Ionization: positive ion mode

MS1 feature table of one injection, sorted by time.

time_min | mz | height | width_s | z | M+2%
4.34 | 611.177 | 1.0e2 | 6 | - | -
4.34 | 158.966 | 8.6e1 | 6 | - | -
4.34 | 339.082 | 7.7e1 | 6 | - | -
4.35 | 130.972 | 4.6e1 | 5 | - | -
4.35 | 141.967 | 3.7e1 | 3 | - | -
4.35 | 128.955 | 3.6e1 | 6 | - | -
4.35 | 100.510 | 8.1e0 | 4 | - | -
4.37 | 518.233 | 1.0e2 | 3 | - | -
4.38 | 337.070 | 8.9e1 | 3 | - | -
4.39 | 771.238 | 7.4e1 | 4 | - | -
4.39 | 202.099 | 4.7e1 | 6 | - | -
4.39 | 762.509 | 3.1e1 | 3 | - | -
4.40 | 771.220 | 6.8e1 | 4 | - | -
4.41 | 540.241 | 2.1e1 | 6 | - | -
4.41 | 801.207 | 7.0e1 | 5 | - | -
4.41 | 802.199 | 5.3e1 | 3 | 1 | -
4.41 | 1574.397 | 5.0e1 | 3 | - | -
4.41 | 677.121 | 1.5e1 | 4 | - | -
4.42 | 627.479 | 1.3e2 | 4 | - | -
4.42 | 628.970 | 5.7e1 | 4 | - | -
4.42 | 1305.284 | 4.5e1 | 3 | - | -
4.45 | 130.967 | 3.2e1 | 5 | - | -
4.46 | 737.418 | 5.9e1 | 3 | - | -
4.47 | 920.374 | 8.2e0 | 5 | - | -
4.48 | 611.175 | 8.4e1 | 6 | - | -
4.48 | 617.235 | 1.0e1 | 4 | - | -
4.49 | 611.163 | 8.1e1 | 10 | - | -
4.50 | 536.230 | 1.1e2 | 4 | - | -
4.50 | 113.968 | 5.6e1 | 18 | - | -
4.51 | 514.917 | 3.0e1 | 3 | - | -
4.52 | 682.146 | 8.5e1 | 3 | - | -
4.52 | 715.149 | 1.1e2 | 3 | - | -
4.52 | 777.109 | 3.0e1 | 4 | - | -
4.53 | 538.235 | 1.2e1 | 6 | - | -
4.53 | 425.201 | 8.1e0 | 5 | - | -
4.55 | 577.170 | 6.1e1 | 3 | - | -
4.55 | 147.048 | 3.9e1 | 5 | - | -
4.55 | 165.066 | 2.0e1 | 3 | - | -
4.56 | 158.970 | 9.3e1 | 12 | - | -
4.56 | 464.185 | 1.2e1 | 3 | - | -
4.57 | 143.121 | 2.7e1 | 2 | - | -
4.58 | 756.315 | 7.0e1 | 5 | - | -
4.58 | 128.957 | 5.0e1 | 20 | - | -
4.58 | 316.231 | 4.2e1 | 4 | - | -
4.59 | 110.019 | 1.3e1 | 6 | - | -
4.61 | 581.164 | 1.1e2 | 3 | - | -
4.62 | 115.969 | 1.5e1 | 5 | - | -
4.63 | 369.125 | 4.2e1 | 4 | - | -
4.64 | 312.132 | 7.4e1 | 3 | - | -
4.66 | 596.165 | 5.8e1 | 5 | - | -
4.66 | 552.211 | 9.1e0 | 3 | - | -
4.67 | 789.223 | 8.2e1 | 3 | - | -
4.68 | 577.171 | 7.9e1 | 7 | - | -
4.69 | 540.251 | 9.0e1 | 3 | - | -
4.71 | 169.979 | 1.5e1 | 3 | - | -
4.72 | 423.145 | 3.1e1 | 4 | - | -
4.72 | 445.130 | 2.7e1 | 4 | - | -
4.73 | 699.095 | 3.2e1 | 3 | - | -
4.73 | 111.118 | 1.5e1 | 3 | - | -
4.74 | 831.257 | 1.3e2 | 3 | - | -
4.74 | 833.312 | 2.9e1 | 4 | - | -
4.74 | 539.302 | 8.2e0 | 3 | - | -
4.75 | 596.181 | 5.3e1 | 3 | - | -
4.76 | 595.168 | 1.2e2 | 2 | - | -
4.77 | 607.155 | 1.8e1 | 3 | - | -
4.78 | 130.970 | 4.7e1 | 16 | - | -
4.79 | 436.074 | 2.3e1 | 3 | - | -
4.79 | 627.163 | 1.2e1 | 6 | - | -
4.79 | 577.161 | 1.1e2 | 4 | - | -
4.79 | 111.022 | 4.6e1 | 14 | - | -
4.79 | 764.160 | 1.7e1 | 4 | - | -
4.80 | 595.180 | 1.2e2 | 3 | - | -
4.80 | 113.966 | 4.2e1 | 11 | - | -
4.81 | 141.964 | 4.6e1 | 8 | - | -
4.81 | 154.991 | 1.2e1 | 4 | - | -
4.82 | 757.988 | 2.4e1 | 4 | - | -
4.83 | 165.058 | 4.9e1 | 4 | - | -
4.84 | 177.062 | 9.1e1 | 7 | - | -
4.84 | 127.044 | 2.3e1 | 3 | - | -
4.85 | 745.991 | 2.5e1 | 6 | - | -
4.85 | 1572.438 | 1.2e2 | 3 | - | -
4.85 | 774.700 | 6.3e1 | 5 | - | -
4.85 | 799.177 | 3.9e1 | 6 | - | -
4.85 | 1234.359 | 3.7e1 | 3 | - | -
4.85 | 746.681 | 2.8e1 | 4 | - | -
4.86 | 1512.417 | 7.4e1 | 3 | - | -
4.86 | 795.169 | 5.7e1 | 5 | - | -
4.86 | 1513.398 | 4.8e1 | 4 | - | -
4.86 | 769.175 | 2.2e1 | 5 | - | -
4.86 | 330.072 | 2.1e1 | 4 | - | -
4.87 | 1543.444 | 7.3e1 | 5 | - | -
4.87 | 1563.378 | 3.9e1 | 4 | - | -
4.88 | 1595.324 | 8.5e1 | 6 | - | -
4.88 | 798.191 | 5.2e1 | 6 | - | -
4.88 | 809.135 | 2.4e1 | 4 | - | -
4.90 | 141.958 | 3.3e1 | 4 | - | -
4.90 | 785.710 | 1.5e1 | 4 | - | -
4.90 | 509.136 | 1.3e2 | 3 | - | -
4.91 | 463.132 | 9.9e1 | 3 | - | -
4.93 | 143.965 | 7.8e0 | 4 | - | -
4.94 | 130.969 | 4.6e1 | 7 | - | -
4.95 | 207.073 | 1.0e2 | 4 | - | -
4.95 | 389.153 | 9.7e1 | 4 | - | -
4.95 | 182.199 | 7.5e1 | 4 | - | -
4.96 | 595.168 | 9.0e1 | 4 | - | -
4.96 | 355.127 | 1.0e2 | 3 | - | -
4.96 | 495.139 | 7.0e1 | 4 | - | -
4.96 | 273.170 | 2.6e1 | 6 | - | -
4.98 | 577.164 | 1.2e2 | 6 | - | -
4.98 | 130.974 | 5.9e1 | 7 | - | -
5.00 | 693.178 | 2.3e1 | 4 | - | -
5.01 | 570.323 | 1.1e2 | 3 | - | -
5.01 | 186.966 | 3.3e1 | 6 | - | -
5.01 | 130.968 | 4.6e1 | 7 | - | -
5.02 | 695.134 | 1.0e1 | 3 | - | -
5.03 | 209.160 | 9.4e1 | 4 | - | -
5.04 | 493.137 | 6.6e1 | 6 | - | -
5.05 | 540.248 | 3.3e1 | 3 | - | -
5.06 | 145.932 | 1.2e1 | 6 | - | -
5.07 | 141.963 | 4.0e1 | 7 | - | -
5.09 | 111.023 | 4.2e1 | 7 | - | -
5.09 | 112.018 | 2.3e1 | 3 | - | -
5.10 | 163.064 | 3.0e1 | 3 | - | -
5.10 | 177.060 | 3.0e1 | 5 | - | -
5.11 | 127.042 | 2.4e1 | 3 | - | -
5.12 | 110.020 | 1.6e1 | 5 | - | -
5.14 | 158.968 | 1.1e2 | 22 | - | -
5.14 | 393.211 | 8.8e1 | 4 | - | -
5.17 | 655.196 | 7.0e1 | 5 | - | -
5.18 | 588.335 | 1.2e2 | 3 | - | -
5.18 | 641.213 | 2.1e1 | 4 | - | -
5.18 | 111.990 | 1.4e1 | 3 | - | -
5.18 | 607.176 | 4.7e1 | 4 | - | -
5.19 | 503.206 | 6.3e1 | 3 | - | -
5.19 | 130.972 | 6.1e1 | 10 | - | -
5.19 | 113.966 | 6.1e1 | 18 | - | -
5.19 | 186.970 | 3.6e1 | 5 | - | -
5.19 | 172.002 | 1.1e1 | 4 | - | -
5.21 | 357.146 | 4.9e1 | 5 | - | -
5.21 | 143.964 | 1.1e1 | 5 | - | -
5.21 | 159.967 | 9.1e0 | 3 | - | -
5.22 | 550.259 | 4.7e1 | 7 | - | -
5.22 | 220.177 | 4.6e1 | 3 | - | -
5.22 | 746.289 | 1.0e1 | 6 | - | -
5.23 | 191.150 | 7.2e1 | 3 | - | -
5.23 | 786.238 | 3.7e1 | 4 | - | -
5.23 | 105.035 | 6.2e1 | 3 | - | -
5.25 | 141.967 | 4.7e1 | 9 | - | -
5.28 | 591.090 | 1.2e1 | 3 | - | -
5.29 | 898.127 | 2.3e1 | 4 | - | -
5.29 | 496.145 | 1.3e2 | 4 | - | -
5.29 | 592.063 | 7.3e1 | 6 | - | -
5.29 | 541.128 | 1.7e1 | 3 | - | -
5.30 | 757.214 | 9.4e1 | 3 | - | -
5.30 | 525.129 | 5.6e1 | 4 | - | -
5.30 | 636.061 | 3.2e1 | 5 | - | -
5.30 | 330.088 | 2.9e1 | 5 | - | -
5.31 | 588.097 | 8.4e1 | 3 | - | -
5.31 | 1008.833 | 1.7e1 | 4 | - | -
5.33 | 830.186 | 7.0e1 | 4 | - | -
5.33 | 301.074 | 2.5e1 | 3 | - | -
5.33 | 209.088 | 1.6e1 | 3 | - | -
5.34 | 469.059 | 6.1e1 | 4 | - | -
5.34 | 416.253 | 2.3e1 | 3 | - | -
5.34 | 137.097 | 3.1e1 | 3 | - | -
5.34 | 177.132 | 2.7e1 | 3 | - | -
5.34 | 154.992 | 1.6e1 | 5 | - | -
5.36 | 195.140 | 6.7e1 | 4 | - | -
5.41 | 128.958 | 6.4e1 | 12 | - | -
5.42 | 111.023 | 5.0e1 | 7 | - | -
5.43 | 130.973 | 6.4e1 | 13 | - | -
5.43 | 172.000 | 2.0e1 | 5 | - | -
5.44 | 773.257 | 1.8e1 | 4 | - | -
5.45 | 720.228 | 8.8e1 | 5 | - | -
5.45 | 111.982 | 1.6e1 | 9 | - | -
5.48 | 159.965 | 8.3e0 | 4 | - | -
5.50 | 112.016 | 2.2e1 | 5 | - | -
5.50 | 774.293 | 3.5e1 | 4 | - | -
5.50 | 111.986 | 2.6e1 | 11 | - | -
5.51 | 1001.322 | 1.2e1 | 4 | - | -
5.52 | 746.216 | 9.9e1 | 4 | - | -
5.52 | 491.128 | 7.9e1 | 3 | 1 | -
5.52 | 457.220 | 1.3e1 | 4 | - | -
5.52 | 873.304 | 1.0e1 | 5 | - | -
5.53 | 771.230 | 9.1e1 | 3 | - | -
5.53 | 627.276 | 1.5e1 | 4 | - | -
5.54 | 141.960 | 3.1e1 | 6 | - | -
5.54 | 465.249 | 1.8e1 | 5 | - | -
5.54 | 145.943 | 1.2e1 | 5 | - | -
5.55 | 111.019 | 4.4e1 | 5 | - | -
5.56 | 169.977 | 1.8e1 | 5 | - | -
5.57 | 635.299 | 1.1e2 | 3 | - | -
5.57 | 666.234 | 8.1e1 | 4 | - | -
5.57 | 159.971 | 1.1e1 | 4 | - | -
5.57 | 114.078 | 9.1e0 | 5 | - | -
5.58 | 112.020 | 2.3e1 | 6 | - | -
5.58 | 625.186 | 2.1e1 | 3 | - | -
5.58 | 112.958 | 9.1e0 | 4 | - | -
5.60 | 130.970 | 6.1e1 | 18 | - | -
5.61 | 431.171 | 4.9e1 | 4 | - | -
